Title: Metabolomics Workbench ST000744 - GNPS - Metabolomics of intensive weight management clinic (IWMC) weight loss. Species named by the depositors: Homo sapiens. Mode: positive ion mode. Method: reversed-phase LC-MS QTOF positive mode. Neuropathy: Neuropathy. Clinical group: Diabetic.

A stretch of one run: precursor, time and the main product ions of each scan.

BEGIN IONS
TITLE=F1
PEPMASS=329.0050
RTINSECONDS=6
329.009 100
98.985 93
252.995 48
174.993 46
59.065 24
251.002 20
270.150 14
176.983 12
312.310 10
88.113 7
312.229 6
312.004 6
255.113 6
183.071 6
END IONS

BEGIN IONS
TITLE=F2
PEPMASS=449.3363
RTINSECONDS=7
449.333 100
59.062 39
388.976 10
393.096 7
404.965 4
344.909 3
389.819 3
388.927 3
368.340 3
238.941 2
171.149 1
END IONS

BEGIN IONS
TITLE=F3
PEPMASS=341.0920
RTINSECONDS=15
229.035 100
152.057 96
214.944 63
296.948 60
59.061 53
247.042 41
165.064 41
280.921 40
228.087 37
296.964 27
167.079 27
280.964 27
265.057 26
130.930 25
END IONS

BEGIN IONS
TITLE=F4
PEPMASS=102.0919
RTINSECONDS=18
60.045 100
102.089 80
60.082 18
END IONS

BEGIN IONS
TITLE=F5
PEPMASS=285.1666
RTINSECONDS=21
179.035 100
177.037 64
71.037 29
243.106 27
88.061 25
267.112 15
142.082 14
228.082 11
73.034 10
155.026 9
226.077 5
201.117 5
184.096 5
207.096 5
END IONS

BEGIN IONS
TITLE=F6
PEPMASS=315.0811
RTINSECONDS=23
114.894 100
150.977 83
232.968 47
112.896 42
116.892 41
269.129 39
254.856 32
232.810 29
233.058 26
227.116 26
297.129 25
287.139 23
138.940 20
256.845 19
END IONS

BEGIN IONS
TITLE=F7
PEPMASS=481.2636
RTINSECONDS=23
136.940 100
316.921 82
218.943 78
300.947 72
234.917 23
382.949 18
398.923 15
284.972 8
202.969 7
END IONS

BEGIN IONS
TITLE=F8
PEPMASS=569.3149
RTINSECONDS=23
292.877 100
112.896 88
294.876 82
270.834 60
114.892 40
471.765 39
533.840 39
316.916 37
136.939 33
268.834 33
474.863 29
218.944 29
470.567 26
272.831 24
END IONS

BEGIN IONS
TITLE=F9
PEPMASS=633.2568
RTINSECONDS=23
292.875 100
294.874 98
112.895 76
316.919 75
136.939 73
332.899 69
535.806 57
218.942 50
114.892 46
234.917 46
308.853 41
300.950 38
597.254 34
354.976 33
END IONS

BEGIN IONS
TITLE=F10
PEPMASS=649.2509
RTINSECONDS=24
294.873 100
292.873 93
136.939 51
234.920 47
112.896 46
332.897 40
550.777 39
299.144 38
308.851 37
218.941 36
316.929 33
310.849 32
452.800 30
468.947 28
END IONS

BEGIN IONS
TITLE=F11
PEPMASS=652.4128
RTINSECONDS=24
292.876 100
554.858 82
472.856 48
456.883 33
112.896 24
316.921 20
136.940 18
276.903 14
554.694 14
570.837 13
218.943 13
308.851 13
234.918 10
488.835 8
END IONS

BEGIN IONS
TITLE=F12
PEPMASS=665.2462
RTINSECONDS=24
665.252 100
605.235 51
292.877 46
316.924 29
136.941 29
294.872 29
234.914 27
218.942 25
308.846 24
529.202 23
300.945 21
566.761 21
302.944 18
112.896 18
END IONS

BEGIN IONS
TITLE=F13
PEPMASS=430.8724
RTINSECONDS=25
234.917 100
332.896 90
136.940 78
430.870 29
370.998 4
END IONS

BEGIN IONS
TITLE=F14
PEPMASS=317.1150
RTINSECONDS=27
136.941 100
218.944 50
317.117 46
234.918 21
299.140 5
END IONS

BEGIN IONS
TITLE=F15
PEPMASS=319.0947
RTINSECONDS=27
319.099 100
138.938 32
136.940 20
220.942 17
236.915 10
218.942 7
274.908 5
94.930 3
234.920 2
220.901 2
176.874 2
258.983 1
160.901 1
221.039 1
END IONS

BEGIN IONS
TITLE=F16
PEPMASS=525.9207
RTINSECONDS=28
525.915 100
428.143 97
443.921 77
463.229 66
426.138 62
427.945 30
409.161 25
426.161 19
425.132 15
427.365 14
427.125 9
287.197 8
473.365 8
136.977 8
END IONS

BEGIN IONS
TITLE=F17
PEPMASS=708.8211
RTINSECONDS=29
425.136 100
453.166 55
427.147 17
426.142 15
610.855 14
708.812 13
648.837 11
234.920 11
323.123 11
332.894 11
512.877 10
664.767 9
323.159 9
611.146 9
END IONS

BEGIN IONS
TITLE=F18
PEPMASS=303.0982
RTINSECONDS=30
138.938 100
136.939 62
258.940 39
220.938 33
220.951 22
122.925 17
220.901 17
218.945 15
94.930 15
204.925 13
112.897 12
286.207 11
243.014 11
268.205 10
END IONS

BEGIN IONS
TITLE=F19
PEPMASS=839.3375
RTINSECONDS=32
453.169 100
425.138 49
839.344 14
END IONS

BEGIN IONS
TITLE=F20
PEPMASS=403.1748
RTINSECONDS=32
403.179 100
119.050 73
283.119 48
387.180 33
265.108 18
267.122 14
385.182 11
249.112 9
357.267 9
342.877 8
343.156 8
321.105 8
305.104 8
343.134 8
END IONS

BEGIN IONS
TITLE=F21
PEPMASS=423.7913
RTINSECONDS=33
221.156 100
371.269 79
389.253 56
387.278 50
161.135 46
303.019 39
203.140 33
407.280 29
347.014 23
389.276 19
379.932 19
361.270 18
343.262 18
239.144 15
END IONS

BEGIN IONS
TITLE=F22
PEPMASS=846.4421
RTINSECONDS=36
415.210 100
432.236 56
846.440 24
119.085 12
281.138 9
135.080 4
397.199 3
295.117 3
END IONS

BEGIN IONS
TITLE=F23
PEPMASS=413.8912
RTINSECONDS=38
119.085 100
341.190 88
397.292 86
133.064 43
396.219 41
354.028 39
347.210 38
397.189 37
263.132 37
120.086 36
88.117 36
397.248 33
379.311 32
323.189 30
END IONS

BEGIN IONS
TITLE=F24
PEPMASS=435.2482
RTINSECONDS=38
418.220 100
435.243 33
119.084 23
120.089 20
135.079 8
136.083 8
229.004 7
121.092 5
417.216 5
284.144 4
283.145 4
137.086 3
183.041 2
END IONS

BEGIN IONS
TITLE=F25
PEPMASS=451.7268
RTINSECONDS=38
435.170 100
417.298 58
435.310 53
416.334 36
415.330 31
433.328 27
354.078 25
398.310 22
399.333 18
339.268 16
433.350 14
416.307 13
399.297 13
397.326 13
END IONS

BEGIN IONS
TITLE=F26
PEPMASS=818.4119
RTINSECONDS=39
415.212 100
432.237 65
818.405 48
387.180 25
404.206 12
119.085 8
281.138 4
135.080 3
295.119 2
END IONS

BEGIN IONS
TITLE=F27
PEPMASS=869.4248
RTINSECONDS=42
455.169 100
454.172 72
453.168 50
END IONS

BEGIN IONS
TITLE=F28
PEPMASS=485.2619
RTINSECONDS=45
485.266 100
71.061 35
467.376 9
450.362 6
432.355 4
414.348 4
449.360 3
291.239 2
431.350 2
450.333 2
283.175 2
403.370 2
468.388 2
404.369 2
END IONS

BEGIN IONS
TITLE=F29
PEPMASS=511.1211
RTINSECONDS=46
494.214 100
453.169 81
511.124 76
452.167 63
437.196 26
97.077 25
396.106 15
451.167 14
388.201 12
434.158 11
96.922 9
332.135 9
395.108 9
378.092 7
END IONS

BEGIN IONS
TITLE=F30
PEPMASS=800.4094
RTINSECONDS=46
415.211 100
432.240 37
369.182 35
800.415 30
386.208 19
119.087 9
313.120 8
281.141 7
397.206 4
437.195 2
135.080 2
END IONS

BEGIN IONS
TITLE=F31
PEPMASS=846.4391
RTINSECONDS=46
415.212 100
432.239 35
846.445 19
119.086 10
281.139 8
135.080 3
397.200 2
END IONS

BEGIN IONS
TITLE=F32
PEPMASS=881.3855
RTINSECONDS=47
467.184 100
453.167 32
881.392 30
END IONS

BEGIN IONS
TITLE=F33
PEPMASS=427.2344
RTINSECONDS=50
427.235 100
59.063 19
391.333 2
391.311 1
409.331 1
410.316 1
119.087 1
363.330 1
409.369 1
284.175 1
185.107 1
410.300 1
367.191 1
345.193 1
END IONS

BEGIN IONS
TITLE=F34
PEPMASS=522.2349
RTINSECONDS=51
449.148 100
393.087 38
522.240 23
505.218 14
337.023 9
385.169 4
260.993 4
279.157 3
END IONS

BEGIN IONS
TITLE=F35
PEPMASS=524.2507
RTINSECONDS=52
451.165 100
524.254 20
395.102 19
331.131 11
507.228 8
433.155 8
387.194 8
377.091 5
END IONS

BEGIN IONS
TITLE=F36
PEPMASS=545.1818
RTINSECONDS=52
489.120 100
545.181 85
425.150 5
END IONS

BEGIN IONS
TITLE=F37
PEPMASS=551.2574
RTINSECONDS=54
551.265 100
453.172 25
491.125 12
534.396 5
59.063 5
516.366 3
533.386 2
491.308 2
137.070 2
516.391 1
491.161 1
491.258 1
493.231 1
498.348 1
END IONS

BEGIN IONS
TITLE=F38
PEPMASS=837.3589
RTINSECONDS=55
453.167 100
423.157 66
837.365 34
495.219 7
437.195 3
439.204 3
438.191 2
END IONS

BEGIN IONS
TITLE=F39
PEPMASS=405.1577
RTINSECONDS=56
349.098 100
388.190 76
293.033 23
337.183 19
175.013 19
133.064 15
59.061 8
187.109 8
106.074 7
346.030 7
233.122 7
387.334 6
134.067 6
159.114 6
END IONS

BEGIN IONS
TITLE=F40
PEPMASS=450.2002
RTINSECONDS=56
433.179 100
119.086 32
397.307 10
135.081 6
414.345 5
432.357 5
299.104 4
394.090 4
415.332 3
393.080 3
END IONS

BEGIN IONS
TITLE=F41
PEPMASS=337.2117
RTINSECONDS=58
337.215 100
59.063 55
133.064 8
279.094 6
277.109 3
159.118 3
320.280 2
216.944 2
131.085 1
157.098 1
145.103 1
105.066 1
319.261 1
129.068 1
END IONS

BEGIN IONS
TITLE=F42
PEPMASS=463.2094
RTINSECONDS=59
463.211 100
59.064 12
427.320 8
445.344 8
381.116 6
422.170 5
422.208 4
385.309 4
409.307 3
445.317 2
399.332 2
428.319 2
257.181 2
427.341 2
END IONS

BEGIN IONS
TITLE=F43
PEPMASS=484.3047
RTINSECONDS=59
467.370 100
431.351 98
449.361 72
403.357 61
484.306 60
413.339 44
88.113 19
421.367 11
389.346 11
327.204 7
395.333 5
319.265 4
371.324 3
333.279 3
END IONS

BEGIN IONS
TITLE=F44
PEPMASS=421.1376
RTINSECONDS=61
421.142 100
361.150 5
361.186 5
385.308 5
348.107 3
287.144 2
153.069 2
403.286 2
403.306 2
403.350 2
359.193 2
341.263 2
305.090 2
291.238 2
END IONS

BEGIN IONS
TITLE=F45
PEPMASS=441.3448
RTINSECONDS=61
377.343 100
405.336 88
387.324 70
424.257 55
423.339 53
424.333 46
59.062 45
119.085 41
323.257 31
381.240 28
263.120 28
180.980 27
359.335 18
369.309 17
END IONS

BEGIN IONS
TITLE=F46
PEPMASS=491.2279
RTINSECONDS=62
491.234 100
473.363 27
432.224 18
59.062 13
455.352 9
431.232 9
387.260 8
437.337 7
403.358 7
431.178 6
357.279 4
413.364 4
201.159 3
437.362 3
END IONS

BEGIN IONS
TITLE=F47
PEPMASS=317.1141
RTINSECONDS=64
317.114 100
282.249 37
300.260 19
256.964 3
264.238 3
246.231 3
254.258 2
281.264 2
95.085 1
180.181 1
142.124 1
123.118 1
236.231 1
57.073 1
END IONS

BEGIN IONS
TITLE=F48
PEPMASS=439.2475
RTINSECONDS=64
119.085 100
439.253 95
261.114 67
403.318 23
421.361 19
421.322 15
385.311 15
375.321 15
133.068 10
386.309 10
111.044 8
305.180 8
422.330 7
404.314 7
END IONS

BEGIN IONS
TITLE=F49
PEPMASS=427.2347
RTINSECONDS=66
427.237 100
59.062 18
367.154 2
383.180 2
133.065 2
410.386 2
385.181 2
88.113 1
410.316 1
89.117 1
306.142 1
119.086 1
409.337 1
391.304 1
END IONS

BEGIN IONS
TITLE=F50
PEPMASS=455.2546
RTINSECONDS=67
455.255 100
59.063 36
438.339 3
203.175 2
419.354 2
437.340 2
401.353 2
391.362 1
391.371 1
420.307 1
437.360 1
END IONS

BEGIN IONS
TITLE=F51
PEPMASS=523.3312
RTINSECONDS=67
506.228 100
59.062 74
443.344 72
184.071 53
505.372 40
463.321 38
186.075 38
505.421 37
487.367 31
480.228 31
345.276 31
506.337 27
505.343 26
469.404 26
END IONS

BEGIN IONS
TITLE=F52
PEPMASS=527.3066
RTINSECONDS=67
527.303 100
386.279 58
492.376 13
510.390 11
509.295 9
474.358 7
249.192 6
385.275 5
456.347 4
250.184 4
268.189 3
509.390 3
491.363 3
469.319 3
END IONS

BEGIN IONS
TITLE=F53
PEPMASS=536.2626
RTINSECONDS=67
501.394 100
519.231 73
536.263 49
519.409 29
483.378 24
223.168 17
277.219 17
393.085 15
465.378 15
405.297 11
449.137 8
105.068 7
399.186 7
449.157 7
END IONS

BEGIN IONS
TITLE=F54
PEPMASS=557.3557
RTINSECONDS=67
522.423 100
540.429 53
456.279 33
504.427 24
503.399 23
486.378 23
468.404 21
539.403 18
497.272 17
372.244 15
301.150 14
456.307 14
521.409 14
504.404 13
END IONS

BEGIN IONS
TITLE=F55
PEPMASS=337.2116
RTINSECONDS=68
337.216 100
59.062 71
133.065 10
159.118 5
279.086 4
187.107 4
119.085 3
58.889 3
216.948 3
319.246 2
319.207 2
279.106 2
129.070 2
319.273 1
END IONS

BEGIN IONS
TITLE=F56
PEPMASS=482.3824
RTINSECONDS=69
447.345 100
465.359 81
184.073 79
429.334 67
482.381 46
401.341 34
411.326 30
279.228 19
464.307 11
383.326 9
419.352 9
289.209 7
299.258 6
387.322 6
END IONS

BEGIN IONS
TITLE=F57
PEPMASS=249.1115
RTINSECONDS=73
133.063 100
249.112 36
105.069 13
231.104 7
79.054 6
151.072 4
103.052 3
69.034 3
234.131 3
143.085 3
219.116 2
107.084 2
END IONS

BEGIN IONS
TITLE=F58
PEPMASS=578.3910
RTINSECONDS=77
520.340 100
578.391 18
184.073 13
502.326 7
END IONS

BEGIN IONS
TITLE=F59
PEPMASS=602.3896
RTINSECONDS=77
544.340 100
602.387 19
184.073 11
526.328 4
END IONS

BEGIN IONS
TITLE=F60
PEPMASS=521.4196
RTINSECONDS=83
184.073 100
503.332 60
185.076 29
104.107 23
125.000 7
105.110 6
338.277 4
519.690 4
86.097 4
444.261 3
258.109 2
166.062 2
END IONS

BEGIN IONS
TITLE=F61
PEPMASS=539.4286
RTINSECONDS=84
521.422 100
539.429 55
503.412 34
504.411 17
391.355 9
522.423 9
485.393 7
467.393 6
486.405 5
468.383 4
104.107 4
379.293 4
457.417 3
361.284 3
END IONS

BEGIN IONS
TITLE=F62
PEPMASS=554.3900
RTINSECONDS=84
496.340 100
184.073 39
554.395 24
519.405 9
537.413 7
501.400 5
413.272 3
478.320 3
END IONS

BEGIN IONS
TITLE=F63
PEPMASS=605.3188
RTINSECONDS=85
605.320 100
547.358 32
545.320 8
184.073 6
59.062 5
317.180 4
546.364 4
520.331 3
545.383 2
377.123 2
529.350 2
442.334 2
569.412 1
588.430 1
END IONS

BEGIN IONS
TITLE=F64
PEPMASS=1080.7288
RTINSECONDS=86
542.322 100
1080.744 77
568.337 6
483.243 5
520.336 4
518.319 3
559.306 2
END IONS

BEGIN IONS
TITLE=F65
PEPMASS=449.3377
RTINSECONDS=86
432.176 100
413.343 16
431.360 13
376.118 12
431.178 7
403.363 5
336.188 5
223.045 4
369.296 4
272.212 4
319.047 4
297.124 4
59.062 3
395.332 3
END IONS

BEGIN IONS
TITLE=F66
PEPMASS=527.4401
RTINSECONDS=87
527.443 100
59.063 20
509.297 2
219.174 2
301.142 1
386.276 1
492.403 1
510.418 1
426.155 1
184.069 1
468.268 1
497.772 1
468.292 1
510.377 1
END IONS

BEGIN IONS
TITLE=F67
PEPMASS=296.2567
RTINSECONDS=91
149.023 100
279.159 19
205.085 15
121.029 3
296.256 3
END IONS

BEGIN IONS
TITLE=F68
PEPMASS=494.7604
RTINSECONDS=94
184.072 100
477.224 93
440.362 80
477.393 80
435.167 79
436.176 67
375.189 44
229.001 30
459.373 29
183.043 29
476.412 26
392.375 24
478.212 23
478.322 20
END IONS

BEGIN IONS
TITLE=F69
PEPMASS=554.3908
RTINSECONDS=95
496.339 100
554.392 14
184.073 13
478.328 8
104.107 3
END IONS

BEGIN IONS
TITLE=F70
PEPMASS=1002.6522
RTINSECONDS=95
1002.661 100
534.298 13
991.677 11
518.326 6
496.338 5
992.667 2
459.249 1
536.301 1
475.221 1
992.702 1
510.356 1
478.329 1
999.956 1
999.446 1
END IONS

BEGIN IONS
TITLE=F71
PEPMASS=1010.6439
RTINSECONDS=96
1010.648 100
518.321 16
496.341 2
763.485 2
762.971 2
534.296 1
519.333 1
1007.491 1
991.683 1
811.470 1
544.339 1
104.106 1
762.995 1
926.511 1
END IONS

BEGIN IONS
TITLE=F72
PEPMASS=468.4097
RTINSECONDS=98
283.175 100
451.362 35
133.086 19
89.060 12
177.112 11
239.149 3
195.122 3
415.325 2
END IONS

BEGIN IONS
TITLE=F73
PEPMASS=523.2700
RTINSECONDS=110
184.073 100
505.350 62
185.077 30
104.108 22
340.292 6
105.110 6
125.001 5
59.063 4
86.098 3
505.427 3
446.268 3
521.687 3
258.110 2
END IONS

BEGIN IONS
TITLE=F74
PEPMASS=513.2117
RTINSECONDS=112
457.151 100
513.214 44
496.409 6
478.396 4
184.073 2
END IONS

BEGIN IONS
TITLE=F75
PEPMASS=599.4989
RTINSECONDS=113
599.493 100
319.194 91
59.062 11
526.302 3
END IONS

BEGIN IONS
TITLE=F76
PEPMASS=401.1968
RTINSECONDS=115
401.198 100
319.191 14
341.185 11
341.197 4
359.190 2
240.230 2
384.331 2
343.218 1
59.063 1
281.190 1
352.310 1
341.099 1
88.115 1
END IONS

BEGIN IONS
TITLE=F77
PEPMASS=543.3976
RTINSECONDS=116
543.402 100
487.163 18
508.445 2
280.994 2
483.201 1
483.218 1
431.090 1
319.214 1
525.395 1
525.433 1
507.440 1
325.202 1
END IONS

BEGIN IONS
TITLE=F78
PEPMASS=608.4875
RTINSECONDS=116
573.456 100
591.465 99
548.305 74
608.481 69
555.442 45
492.278 39
279.230 34
104.109 28
445.204 28
545.451 20
433.202 20
489.221 16
519.424 13
162.950 12
END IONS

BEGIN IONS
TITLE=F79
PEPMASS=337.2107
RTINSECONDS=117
59.063 100
337.212 62
319.194 55
320.288 10
151.093 5
319.312 5
225.043 3
152.094 3
170.995 3
185.020 3
279.107 3
136.988 2
320.306 2
END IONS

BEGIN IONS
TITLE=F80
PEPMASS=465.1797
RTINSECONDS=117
465.180 100
448.348 36
259.014 29
213.050 21
412.327 16
430.339 16
224.173 10
223.170 9
235.155 8
331.148 7
195.042 7
447.342 7
402.331 6
429.332 5
END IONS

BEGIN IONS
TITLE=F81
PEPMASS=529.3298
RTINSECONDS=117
529.327 100
473.128 32
492.343 8
104.106 6
499.791 5
329.204 5
488.310 4
512.411 4
327.280 3
492.278 3
494.391 2
470.291 2
527.648 2
59.063 2
END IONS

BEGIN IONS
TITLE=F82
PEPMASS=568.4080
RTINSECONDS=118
510.355 100
568.405 19
184.073 11
492.344 7
END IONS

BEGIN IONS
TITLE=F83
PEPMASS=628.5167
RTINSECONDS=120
628.512 100
295.227 89
611.485 41
593.474 27
510.355 25
277.215 17
575.459 15
171.100 8
557.450 7
281.245 5
97.077 4
568.296 4
547.451 4
547.483 4
END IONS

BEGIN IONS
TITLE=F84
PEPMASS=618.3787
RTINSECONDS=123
618.378 100
88.113 24
531.275 3
616.408 1
END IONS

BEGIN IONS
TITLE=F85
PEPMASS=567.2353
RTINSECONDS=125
567.239 100
59.063 10
549.442 5
550.450 4
532.439 3
531.442 2
319.187 1
507.346 1
507.289 1
549.473 1
514.437 1
526.227 1
565.463 1
317.267 1
END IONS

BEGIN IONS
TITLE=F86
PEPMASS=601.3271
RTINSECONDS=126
601.327 100
71.062 13
583.500 2
583.362 2
566.452 1
533.286 1
527.338 1
220.175 1
219.177 1
END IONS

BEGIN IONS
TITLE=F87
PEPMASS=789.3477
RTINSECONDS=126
511.197 100
789.352 85
301.141 34
455.134 14
729.380 2
END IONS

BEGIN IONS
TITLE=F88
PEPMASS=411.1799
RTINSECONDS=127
411.182 100
133.065 41
304.698 24
375.317 19
351.227 17
296.185 16
393.326 8
394.329 6
310.162 6
89.066 4
221.135 4
111.082 3
105.071 3
177.104 3
END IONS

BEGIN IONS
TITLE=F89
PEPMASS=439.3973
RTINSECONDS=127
239.147 100
422.355 96
240.150 73
133.085 30
89.060 21
134.089 10
177.112 8
90.063 4
178.116 4
319.195 3
195.121 3
151.095 2
196.126 2
421.344 2
END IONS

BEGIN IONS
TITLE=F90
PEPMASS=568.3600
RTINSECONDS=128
568.363 100
184.072 43
510.354 31
533.456 14
533.219 7
533.482 5
551.467 5
515.443 5
59.063 4
551.238 4
550.448 3
509.261 3
566.569 2
125.004 2
END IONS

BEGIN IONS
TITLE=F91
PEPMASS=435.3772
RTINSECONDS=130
435.371 100
59.063 10
379.102 7
229.005 6
417.348 5
377.203 4
399.327 4
371.330 2
165.031 2
323.035 2
353.212 2
417.322 2
400.335 2
329.247 2
END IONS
